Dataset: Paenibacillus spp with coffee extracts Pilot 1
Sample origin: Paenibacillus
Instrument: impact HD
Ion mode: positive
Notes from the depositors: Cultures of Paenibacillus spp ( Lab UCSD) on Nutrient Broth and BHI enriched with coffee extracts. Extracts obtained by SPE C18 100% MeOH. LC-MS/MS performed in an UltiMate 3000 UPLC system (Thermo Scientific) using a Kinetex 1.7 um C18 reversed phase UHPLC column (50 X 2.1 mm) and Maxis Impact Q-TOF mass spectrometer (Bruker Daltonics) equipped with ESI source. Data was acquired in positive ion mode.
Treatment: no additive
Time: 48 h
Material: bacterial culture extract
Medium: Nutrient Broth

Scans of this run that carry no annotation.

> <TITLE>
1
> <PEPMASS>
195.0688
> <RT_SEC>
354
MZ,intensity
70.0317,0.045
81.0139,0.014
82.0202,0.015
83.0278,0.073
97.0098,0.015
98.0304,0.040
109.0109,0.067
110.0431,0.265
111.0279,0.024
111.0490,0.018
123.0169,0.133
124.0187,0.017
124.0860,0.027
138.0417,1.000
139.0439,0.036
154.0515,0.046
163.0412,0.012
195.0683,0.307

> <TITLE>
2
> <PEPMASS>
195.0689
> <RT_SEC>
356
MZ,intensity
70.0302,0.021
81.0123,0.015
82.0198,0.016
83.0285,0.089
98.0300,0.046
109.0114,0.054
110.0436,0.293
111.0289,0.022
112.0009,0.015
123.0167,0.185
138.0416,1.000
139.0425,0.043
154.0496,0.067
169.1089,0.013
195.0690,0.256

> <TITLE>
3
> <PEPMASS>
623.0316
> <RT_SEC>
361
MZ,intensity
125.9652,0.032
245.9232,0.034
269.9228,0.038
287.9355,0.038
289.9313,0.065
290.9134,0.042
291.9256,0.036
311.9364,0.044
329.9494,0.039
331.9433,0.147
333.9408,0.057
351.9499,0.085
353.9472,0.038
373.9563,0.042
393.9633,0.214
395.9583,0.041
413.9715,0.143
415.9659,0.119
455.9829,0.213
457.9786,0.067
475.9892,0.220
477.9848,0.387
478.9845,0.033
540.0033,1.000
541.0059,0.086
558.0145,0.319
559.0181,0.033
623.0311,0.714

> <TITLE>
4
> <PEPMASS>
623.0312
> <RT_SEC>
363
MZ,intensity
125.9661,0.054
245.9202,0.031
269.9234,0.054
274.9173,0.037
287.9352,0.057
289.9313,0.092
290.9187,0.052
291.9254,0.063
292.9126,0.034
309.9400,0.038
311.9361,0.038
329.9471,0.052
331.9431,0.123
333.9402,0.044
351.9514,0.097
353.9480,0.045
373.9542,0.042
391.9671,0.040
393.9632,0.234
395.9581,0.037
413.9698,0.160
415.9663,0.166
416.9547,0.035
455.9820,0.218
457.9820,0.058
475.9900,0.244
477.9862,0.417
478.9846,0.057
540.0030,1.000
541.0068,0.093
558.0147,0.312
623.0312,0.697

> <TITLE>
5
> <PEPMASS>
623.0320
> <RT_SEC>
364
MZ,intensity
245.9218,0.036
269.9240,0.045
287.9357,0.047
289.9292,0.079
290.9167,0.048
291.9268,0.047
311.9375,0.047
329.9489,0.043
331.9438,0.125
333.9398,0.044
351.9519,0.095
352.9359,0.034
353.9460,0.056
373.9584,0.053
391.9708,0.035
393.9633,0.256
395.9584,0.035
413.9706,0.148
415.9680,0.123
455.9836,0.224
457.9781,0.067
475.9897,0.261
477.9862,0.382
478.9811,0.050
540.0035,1.000
541.0062,0.084
558.0159,0.343
559.0197,0.032
623.0320,0.736

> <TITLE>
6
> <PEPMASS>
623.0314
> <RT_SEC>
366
MZ,intensity
125.9655,0.046
247.9165,0.035
269.9225,0.067
287.9349,0.049
289.9303,0.079
290.9164,0.065
291.9262,0.059
292.9111,0.039
309.9413,0.045
329.9495,0.044
331.9439,0.147
349.9563,0.036
351.9520,0.088
352.9347,0.034
353.9445,0.054
373.9549,0.039
391.9695,0.038
393.9644,0.254
395.9601,0.062
411.9719,0.042
413.9708,0.171
415.9663,0.143
455.9823,0.199
457.9795,0.077
475.9890,0.242
477.9847,0.395
478.9830,0.045
540.0039,1.000
541.0052,0.107
558.0158,0.327
559.0159,0.036
623.0324,0.686

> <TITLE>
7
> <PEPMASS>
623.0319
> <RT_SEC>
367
MZ,intensity
125.9653,0.057
269.9256,0.046
274.9195,0.045
287.9347,0.059
289.9295,0.080
290.9161,0.055
291.9242,0.044
311.9356,0.045
329.9486,0.059
331.9445,0.156
333.9395,0.051
349.9527,0.036
351.9504,0.105
353.9454,0.050
373.9556,0.062
391.9679,0.046
393.9644,0.236
395.9603,0.059
411.9737,0.038
413.9710,0.146
415.9656,0.156
455.9832,0.205
457.9764,0.065
475.9889,0.252
477.9854,0.396
478.9845,0.050
540.0040,1.000
541.0064,0.088
558.0146,0.359
623.0307,0.800

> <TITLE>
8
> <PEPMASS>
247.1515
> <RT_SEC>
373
MZ,intensity
98.0291,0.079
107.0315,0.050
120.0542,0.050
124.0604,1.000
148.0629,0.246
165.0944,0.134

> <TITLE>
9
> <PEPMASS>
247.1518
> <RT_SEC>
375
MZ,intensity
104.9645,0.055
107.0322,0.109
120.0540,0.114
124.0609,1.000
125.0633,0.064
148.0636,0.229
154.0462,0.062
165.0939,0.138
189.0955,0.054

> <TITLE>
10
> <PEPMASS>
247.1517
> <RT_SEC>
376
MZ,intensity
107.0333,0.069
120.0540,0.121
124.0608,1.000
125.0621,0.053
148.0651,0.146
153.0426,0.067
165.0902,0.066

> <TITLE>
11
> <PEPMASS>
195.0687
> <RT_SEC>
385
MZ,intensity
69.0107,0.026
83.0285,0.103
98.0308,0.035
109.0120,0.080
110.0431,0.253
111.0272,0.025
123.0166,0.328
124.0863,0.030
138.0416,1.000
139.0441,0.045
154.0507,0.047
195.0684,0.412

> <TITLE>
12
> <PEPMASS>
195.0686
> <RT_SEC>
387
MZ,intensity
69.0101,0.038
70.0307,0.018
83.0298,0.065
98.0317,0.018
109.0100,0.068
110.0437,0.217
111.0387,0.017
123.0168,0.166
138.0414,1.000
139.0447,0.060
153.0445,0.019
154.0508,0.028
195.0676,0.254

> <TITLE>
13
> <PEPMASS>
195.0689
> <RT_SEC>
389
MZ,intensity
70.0307,0.050
83.0279,0.094
97.0090,0.021
98.0295,0.022
109.0094,0.057
110.0429,0.267
111.0273,0.019
123.0171,0.156
124.0836,0.022
138.0417,1.000
139.0446,0.081
154.0497,0.026
195.0694,0.234

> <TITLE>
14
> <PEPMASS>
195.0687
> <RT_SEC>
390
MZ,intensity
69.0115,0.021
83.0285,0.098
97.0120,0.019
109.0094,0.051
110.0435,0.242
111.0463,0.026
123.0170,0.176
124.0851,0.020
138.0414,1.000
154.0523,0.021
169.1111,0.026
195.0685,0.257

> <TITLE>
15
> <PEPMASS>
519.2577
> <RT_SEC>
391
MZ,intensity
104.9637,0.050
128.9284,0.050
184.8706,0.092
186.9767,0.055
214.9508,0.037
266.8739,0.030
517.3319,0.035
517.4391,0.029
519.2602,1.000

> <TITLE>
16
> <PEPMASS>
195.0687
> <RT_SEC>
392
MZ,intensity
70.0323,0.044
83.0292,0.067
109.0105,0.030
110.0431,0.276
123.0162,0.141
124.0877,0.031
138.0419,1.000
139.0460,0.068
154.0502,0.020
195.0684,0.292

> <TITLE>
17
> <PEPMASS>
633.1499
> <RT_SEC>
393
MZ,intensity
214.9474,0.038
224.0477,0.053
254.9688,0.038
284.9987,0.046
299.0477,0.054
301.0448,0.039
329.2337,0.202
355.0554,0.041
356.0599,0.036
357.0662,0.047
631.4521,0.037
633.1489,1.000

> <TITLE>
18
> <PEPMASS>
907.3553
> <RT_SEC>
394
MZ,intensity
515.1932,0.015
907.3550,1.000

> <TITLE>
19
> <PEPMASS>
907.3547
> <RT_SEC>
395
MZ,intensity
515.1951,0.009
907.3542,1.000

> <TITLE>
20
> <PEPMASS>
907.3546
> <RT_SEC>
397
MZ,intensity
515.1921,0.011
907.3547,1.000

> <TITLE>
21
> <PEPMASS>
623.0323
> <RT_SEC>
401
MZ,intensity
125.9656,0.042
269.9230,0.059
287.9367,0.043
289.9305,0.076
290.9161,0.054
291.9266,0.039
311.9387,0.042
329.9489,0.051
331.9446,0.122
333.9419,0.050
349.9570,0.034
351.9531,0.078
373.9590,0.034
393.9624,0.190
413.9713,0.147
415.9659,0.165
455.9836,0.190
457.9778,0.066
475.9883,0.258
477.9845,0.342
478.9817,0.034
540.0030,1.000
541.0087,0.079
558.0156,0.295
559.0205,0.034
602.0181,0.034
621.4197,0.033
623.0306,0.803

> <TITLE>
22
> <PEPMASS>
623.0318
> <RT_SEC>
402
MZ,intensity
247.9186,0.057
269.9246,0.069
274.9213,0.047
287.9340,0.057
288.9224,0.032
289.9293,0.076
290.9172,0.070
291.9245,0.040
309.9373,0.036
329.9485,0.074
331.9460,0.124
333.9412,0.055
349.9552,0.037
351.9533,0.086
353.9456,0.070
373.9564,0.046
393.9651,0.239
395.9640,0.036
411.9766,0.049
413.9715,0.200
415.9642,0.155
416.9507,0.036
455.9838,0.222
457.9825,0.085
475.9889,0.223
477.9851,0.405
478.9854,0.039
540.0032,1.000
541.0054,0.110
558.0149,0.333
559.0163,0.043
620.4113,0.041
623.0298,0.673

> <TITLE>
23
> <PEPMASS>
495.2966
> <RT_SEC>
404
MZ,intensity
172.9576,0.023
184.8677,0.047
211.0792,0.014
413.2592,0.017
414.2683,0.012
493.2941,0.013
495.2961,1.000

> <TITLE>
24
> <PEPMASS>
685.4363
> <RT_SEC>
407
MZ,intensity
90.9475,0.008
128.9283,0.014
172.9550,0.007
197.0630,0.009
214.9514,0.011
226.8662,0.008
228.9671,0.007
230.9192,0.008
254.9665,0.013
519.2574,0.041
685.4367,1.000

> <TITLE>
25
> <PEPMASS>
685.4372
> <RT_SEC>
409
MZ,intensity
104.9639,0.008
146.9769,0.007
176.0492,0.007
186.9753,0.009
214.9514,0.011
228.9668,0.007
334.8684,0.008
421.1303,0.011
519.2609,0.023
520.2582,0.008
683.4332,0.010
685.4365,1.000

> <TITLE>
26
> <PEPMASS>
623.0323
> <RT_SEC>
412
MZ,intensity
125.9672,0.077
167.9815,0.038
184.8684,0.075
214.9490,0.041
245.9248,0.038
269.9236,0.070
287.9352,0.057
289.9380,0.054
290.9180,0.064
291.9263,0.066
309.9371,0.061
311.9355,0.045
329.9474,0.045
331.9453,0.198
332.9318,0.049
333.9438,0.049
351.9508,0.098
352.9355,0.045
353.9451,0.076
373.9558,0.081
391.9666,0.047
393.9637,0.280
395.9599,0.069
411.9763,0.042
413.9719,0.188
415.9658,0.135
455.9819,0.192
457.9760,0.095
475.9915,0.300
477.9836,0.411
540.0047,1.000
541.0044,0.072
558.0150,0.430
602.0173,0.048
621.4232,0.043
623.0325,0.915

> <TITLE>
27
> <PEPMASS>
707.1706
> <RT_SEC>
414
MZ,intensity
184.8689,0.028
186.9743,0.032
214.9485,0.061
228.9672,0.061
240.9465,0.033
254.9668,0.063
268.9872,0.032
284.7999,0.034
291.1450,0.030
355.0654,0.044
519.2585,0.033
705.3802,0.056
705.5160,0.030
707.1695,1.000

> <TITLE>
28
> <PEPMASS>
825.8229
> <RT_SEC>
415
MZ,intensity
117.0664,0.056
186.1048,0.045
228.9668,0.080
254.9618,0.055
268.9845,0.060
334.8729,0.047
351.2208,0.057
438.7783,0.052
454.9579,0.052
467.3006,0.045
493.3096,0.047
512.6729,0.075
525.3431,0.049
551.3622,0.045
554.3719,0.060
583.3945,0.047
641.4380,0.062
670.4450,0.072
685.4297,0.049
686.4393,0.087
758.0276,0.044
797.0353,0.043
808.7452,0.057
811.0394,0.048
811.3127,0.050
811.5641,0.073
822.0766,0.054
822.3135,0.054
822.5634,0.079
823.5479,0.043
823.6055,0.043
825.8183,1.000

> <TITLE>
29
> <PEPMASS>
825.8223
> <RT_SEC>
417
MZ,intensity
160.9949,0.042
172.9583,0.045
214.9479,0.048
228.9662,0.074
246.9344,0.040
389.2440,0.041
409.7595,0.052
435.2859,0.057
438.2838,0.054
454.9636,0.054
505.3383,0.042
512.6770,0.042
551.3683,0.041
583.8859,0.038
685.4532,0.041
686.4275,0.071
728.4917,0.043
808.3569,0.040
811.3046,0.097
811.5573,0.078
822.5735,0.107
823.0664,0.041
823.4335,0.038
823.5701,0.052
825.8212,1.000

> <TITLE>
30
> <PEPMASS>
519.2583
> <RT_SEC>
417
MZ,intensity
90.9471,0.018
104.9640,0.062
176.0462,0.031
184.8697,0.102
186.9757,0.028
517.3494,0.020
517.4223,0.018
519.2603,1.000

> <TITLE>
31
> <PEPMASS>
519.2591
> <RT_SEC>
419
MZ,intensity
104.9640,0.055
172.9591,0.022
184.8690,0.151
285.8048,0.017
517.3671,0.032
519.2589,1.000

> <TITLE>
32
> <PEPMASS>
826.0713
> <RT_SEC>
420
MZ,intensity
64.9442,0.039
132.9648,0.036
175.1103,0.042
176.0465,0.053
228.9619,0.049
240.9502,0.049
402.8585,0.047
454.9656,0.045
473.9776,0.077
492.6544,0.038
494.3258,0.041
496.3203,0.059
519.2614,0.037
525.3469,0.036
551.3607,0.051
554.3691,0.040
686.4384,0.091
729.0334,0.035
797.2906,0.035
811.3062,0.056
811.5520,0.065
822.3228,0.039
822.5546,0.094
823.0468,0.036
826.0718,1.000

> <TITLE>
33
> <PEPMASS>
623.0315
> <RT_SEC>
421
MZ,intensity
104.9645,0.043
125.9652,0.131
172.9583,0.038
184.8681,0.101
204.9544,0.043
214.9544,0.038
247.9196,0.044
248.9656,0.047
254.9685,0.046
269.9262,0.052
287.9372,0.043
289.9315,0.062
291.9297,0.060
309.9424,0.043
329.9465,0.052
331.9430,0.144
349.9564,0.047
351.9487,0.046
352.9371,0.059
353.9471,0.055
373.9549,0.064
393.9639,0.176
395.9645,0.044
411.9800,0.045
413.9687,0.117
415.9678,0.109
455.9792,0.232
457.9837,0.071
475.9903,0.233
477.9843,0.360
478.9801,0.036
519.9968,0.041
540.0040,1.000
541.0023,0.076
558.0149,0.281
623.0320,0.649

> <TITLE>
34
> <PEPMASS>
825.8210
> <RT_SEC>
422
MZ,intensity
186.1048,0.034
186.9777,0.030
200.9305,0.038
228.9666,0.032
230.9211,0.036
232.9188,0.032
254.9678,0.037
293.1799,0.030
313.1829,0.032
389.2403,0.036
415.9331,0.031
435.9515,0.031
453.9475,0.029
455.2884,0.037
473.9778,0.036
493.9850,0.042
496.3257,0.034
496.8325,0.034
512.6748,0.044
512.9997,0.035
575.3950,0.032
590.0514,0.027
612.4128,0.062
670.4506,0.037
685.4332,0.036
686.4456,0.057
786.5410,0.035
808.5560,0.043
811.3124,0.088
811.5432,0.031
812.0551,0.036
822.2404,0.033
822.5690,0.082
822.8291,0.036
825.8200,1.000

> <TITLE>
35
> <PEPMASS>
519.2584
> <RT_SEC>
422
MZ,intensity
104.9634,0.036
128.9276,0.026
166.9865,0.031
172.9607,0.028
176.0437,0.024
184.8697,0.084
186.9757,0.033
214.9507,0.018
226.9343,0.018
516.3940,0.018
516.4392,0.023
517.3661,0.037
517.4504,0.035
519.2595,1.000

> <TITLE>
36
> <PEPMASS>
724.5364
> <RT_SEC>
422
MZ,intensity
64.9441,0.016
104.9638,0.020
134.9791,0.015
172.9586,0.019
186.9756,0.022
188.9456,0.015
214.9511,0.039
228.9639,0.020
254.9668,0.017
495.2703,0.019
519.2510,0.049
587.5515,0.023
607.4012,0.018
685.4377,1.000
686.4410,0.448
687.4437,0.073
721.3495,0.022
721.4006,0.022
722.4706,0.019
724.5350,0.783

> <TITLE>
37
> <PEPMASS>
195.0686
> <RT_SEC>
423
MZ,intensity
83.0297,0.057
98.0301,0.031
109.0097,0.028
110.0440,0.234
111.0258,0.029
123.0170,0.127
138.0417,1.000
139.0456,0.030
195.0677,0.273

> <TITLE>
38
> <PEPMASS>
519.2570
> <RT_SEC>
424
MZ,intensity
90.9465,0.022
104.9645,0.055
172.9590,0.055
184.8688,0.108
186.9751,0.030
251.1118,0.022
252.8623,0.022
516.4474,0.025
517.4581,0.031
519.2579,1.000

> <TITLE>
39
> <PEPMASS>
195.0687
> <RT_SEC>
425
MZ,intensity
69.0098,0.022
70.0316,0.040
83.0283,0.048
109.0126,0.037
110.0439,0.283
123.0164,0.121
138.0417,1.000
195.0681,0.279

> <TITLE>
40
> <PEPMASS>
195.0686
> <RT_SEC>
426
MZ,intensity
83.0287,0.091
110.0436,0.205
123.0184,0.117
138.0419,1.000
139.0453,0.049
195.0668,0.289
